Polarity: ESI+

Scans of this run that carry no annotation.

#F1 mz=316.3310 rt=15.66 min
106.092:999 88.079:971 316.330:871 70.068:317 298.321:304 88.069:259 89.083:172 299.318:156 148.032:132 102.098:119 107.100:103 132.061:88 100.959:86 147.049:73 304.113:73 101.070:68 71.090:62 272.307:62 152.953:59 251.137:57 278.139:55 57.071:53 185.139:53 119.067:51 132.967:51 210.192:51 68.055:48 94.040:48 144.092:48 150.198:48

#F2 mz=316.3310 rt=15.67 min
88.078:999 316.327:627 106.093:619 70.069:429 106.087:215 298.308:118 102.095:102 89.083:90 100.969:90 91.062:84 90.085:80 255.241:74 115.964:65 151.096:65 159.107:61 254.297:59 287.107:59 91.053:58 109.104:53 142.167:53 71.091:49 124.970:49 212.118:49 116.064:47 124.980:47 278.136:47 95.100:45 117.079:45 120.915:45 128.073:45 173.135:45 107.096:43 116.077:43 124.094:43 236.119:43 272.301:43

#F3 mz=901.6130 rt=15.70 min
901.610:999 645.363:477 659.380:200 646.368:96 405.147:45 660.380:45 347.103:23

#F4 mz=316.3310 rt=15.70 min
106.094:999 88.081:767 316.330:502 102.099:294 123.084:238 70.068:164 298.321:156 273.308:114 272.301:112 236.115:91 89.082:89 85.107:79 95.096:75 278.154:75 104.123:70 229.125:66 206.078:64 178.081:60 182.104:60 196.104:58 108.101:56 173.117:52 71.085:50 126.967:50 213.113:50 159.080:46 105.959:44 138.128:44 83.088:42 160.115:42 197.098:42 254.305:42 262.064:42

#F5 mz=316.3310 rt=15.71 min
88.081:999 106.091:608 316.328:500 70.070:348 102.096:278 71.092:175 107.094:163 298.313:115 298.335:99 197.091:93 99.127:77 95.069:75 98.964:75 95.094:66 115.972:64 190.166:58 213.120:58 148.118:54 299.324:54 85.108:50 298.322:50 154.979:48 237.126:48 93.081:46 105.079:46 230.924:46 119.089:44 278.151:44

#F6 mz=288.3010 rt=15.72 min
88.080:999 106.092:658 70.069:478 270.281:222 102.100:142 85.106:140 288.298:136 79.057:130 89.086:116 71.092:101 86.066:88 252.958:59 226.258:56 116.983:55 146.046:44

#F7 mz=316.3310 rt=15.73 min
106.091:999 88.079:643 70.072:255 102.094:151 91.059:99 310.339:89 227.879:88 258.132:65 103.869:61 195.969:52 122.066:48 184.184:47 133.105:45 187.115:45 115.099:43 151.106:43 168.057:43 217.073:43 236.118:43 273.160:43 298.312:43 81.071:41 198.097:41 276.102:41 290.002:41

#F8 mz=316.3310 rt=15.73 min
88.080:999 106.091:677 316.329:481 70.070:392 107.093:112 89.083:111 298.332:93 102.095:89 299.329:81 237.959:72 102.043:70 230.120:68 72.091:66 135.100:64 192.982:60 145.080:56 254.294:54 118.056:52 236.113:49 261.127:49 85.107:47 102.133:47 126.966:47 127.962:47 271.292:47 86.068:45 115.967:43 304.000:43

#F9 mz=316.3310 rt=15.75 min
106.091:999 88.079:995 316.331:691 102.094:348 70.070:262 238.148:260 111.047:126 85.107:122 298.326:81 124.973:78 107.094:68 156.174:68 197.092:58 149.098:56 151.078:56 236.114:56 298.311:56 79.057:54 71.071:52 62.062:50 97.070:50 122.067:50 161.128:50 271.128:50 282.321:50 71.091:47 287.181:47 133.082:45 141.064:45 147.128:45 299.329:45 312.043:45

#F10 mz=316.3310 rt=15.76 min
88.080:999 106.091:567 316.327:395 70.068:163 102.098:118 71.071:74 222.999:65 234.974:59 254.303:59 143.081:49 109.103:47 79.059:41 88.105:41

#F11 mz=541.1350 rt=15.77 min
541.137:999 384.274:5 209.029:5

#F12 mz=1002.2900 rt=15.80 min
1002.295:999 693.485:28 693.519:11 676.486:8 990.119:7 291.237:5 343.002:5

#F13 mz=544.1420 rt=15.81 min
543.136:999 544.137:617

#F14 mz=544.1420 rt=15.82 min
543.137:999 544.137:610 543.199:8

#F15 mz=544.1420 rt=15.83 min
543.137:999 544.136:615 543.205:6

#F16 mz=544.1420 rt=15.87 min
543.137:999 544.137:618 543.201:10

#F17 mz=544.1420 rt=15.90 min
543.136:999 544.136:612 543.202:18

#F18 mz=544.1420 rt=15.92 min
543.137:999 544.136:593

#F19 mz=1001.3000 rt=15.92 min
1001.294:999 1001.764:6

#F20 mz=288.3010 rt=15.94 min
88.079:999 106.091:572 288.300:450 70.070:422 85.106:106 270.285:95 244.279:59 89.087:49 170.111:49 102.097:47 121.914:45 207.027:43 71.095:42

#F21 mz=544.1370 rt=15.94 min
544.137:999 381.985:12

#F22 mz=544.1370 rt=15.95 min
544.135:999 434.115:12 210.194:9

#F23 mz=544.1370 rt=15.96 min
544.136:999 232.174:19 264.227:13 408.676:12 283.201:11 391.247:11 289.035:10 392.117:10 371.974:10 386.263:10

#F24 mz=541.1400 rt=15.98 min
541.138:999

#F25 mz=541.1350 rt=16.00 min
541.138:999 200.068:9 283.054:6

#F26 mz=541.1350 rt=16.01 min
541.139:999 283.262:5

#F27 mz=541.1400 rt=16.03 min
541.137:999 202.065:13 169.970:9 437.233:7 147.071:7 226.271:6 86.107:6 369.299:6 74.050:6 493.936:5 198.057:5

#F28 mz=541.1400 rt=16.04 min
541.138:999 202.072:18 458.014:16 283.144:15 244.047:12 454.112:9 465.955:8 269.071:7 373.272:7 252.953:6 271.203:6 305.192:6 404.252:6 407.261:6 109.102:6 209.033:6 419.006:6 284.303:5

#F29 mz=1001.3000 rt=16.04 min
1001.295:999 1001.731:11

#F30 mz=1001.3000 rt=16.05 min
1001.292:999 355.078:6 915.623:5

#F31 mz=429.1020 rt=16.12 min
147.071:999 73.051:666 324.989:317 149.050:302 325.996:267 341.035:251 326.997:185 151.051:106 135.123:101 207.036:95 325.005:78 81.075:76 149.071:76 412.406:62 171.825:61 359.040:60 105.078:52 148.076:50 186.166:50 147.125:47 148.066:42 232.969:42 306.008:41

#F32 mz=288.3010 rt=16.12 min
88.079:999 106.092:575 70.069:489 288.301:436 270.285:110 102.099:84 222.944:82 250.997:49 107.094:47 240.955:44 244.270:42

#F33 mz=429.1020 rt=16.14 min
147.071:999 73.052:614 149.051:508 207.038:402 325.002:350 150.053:198 151.043:155 191.007:143 326.003:124 74.055:101 208.044:93 144.086:90 319.290:89 148.071:85 250.959:77 341.025:74 327.002:71 328.010:69 250.933:66 205.922:63 376.074:63 360.030:55 234.026:54 149.072:48 139.124:44 343.018:42 149.023:41 161.135:41 387.955:41

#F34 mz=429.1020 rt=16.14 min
147.073:999 324.998:818 73.052:658 149.050:580 148.071:228 93.076:179 74.049:163 341.035:157 250.203:147 123.122:133 343.017:124 376.075:124 208.047:121 111.116:118 207.036:111 133.096:95 67.054:89 81.074:82 342.028:79 95.091:74 75.049:73 210.997:57 148.096:53 207.062:53 150.052:52 209.033:52 79.064:50 141.982:49 190.980:44 344.028:44 265.037:42 361.854:42 109.107:40 190.999:40 258.102:40 277.289:40

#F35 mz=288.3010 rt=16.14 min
88.080:999 106.091:480 70.069:479 288.299:462 102.098:154 72.089:112 270.286:112 151.076:92 85.106:90 248.998:59 98.990:52 148.099:50 203.007:41

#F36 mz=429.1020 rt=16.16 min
147.071:999 73.051:635 149.050:587 325.002:320 131.040:301 341.035:195 207.039:173 148.075:171 376.063:128 327.004:124 307.000:102 109.105:84 150.058:79 326.001:79 311.295:75 121.103:61 265.032:52 131.065:50 133.021:50 185.188:50 267.006:48 248.041:46 395.291:46 69.075:43 344.142:43 106.071:42 359.033:42 149.136:40

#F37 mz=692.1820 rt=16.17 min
692.177:999 690.180:30

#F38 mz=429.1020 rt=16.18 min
147.072:999 73.051:582 149.047:544 326.992:277 81.072:256 325.005:238 341.030:210 326.006:175 324.981:158 186.168:156 148.115:144 148.080:133 209.031:126 97.106:123 211.002:123 264.992:119 111.119:114 133.109:109 191.007:109 150.047:106 275.987:105 281.061:95 150.056:91 143.083:84 404.106:82 93.079:79 361.028:77 137.009:75 151.045:70 135.125:68 217.992:68 264.244:68 189.036:65 193.005:65 209.011:63 323.844:63

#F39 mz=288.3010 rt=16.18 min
106.092:999 88.081:984 288.299:417 70.070:373 271.290:100 250.978:78 85.106:74 252.949:73 223.029:66 102.101:63 107.097:53 270.288:49 102.093:48 226.262:40

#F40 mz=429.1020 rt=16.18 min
147.070:999 73.050:813 149.052:624 324.994:492 148.074:247 207.041:187 325.994:165 341.027:165 169.979:161 326.986:154 208.040:121 191.002:105 341.051:101 225.054:99 135.053:93 342.032:93 105.073:91 93.076:89 388.409:80 292.983:66 183.102:64 123.130:58 209.038:58 343.027:58 72.082:56 120.034:54 213.053:54 77.038:51 85.105:51 299.318:51 360.034:51 377.074:51 67.061:49 131.078:49 136.125:49 251.962:49
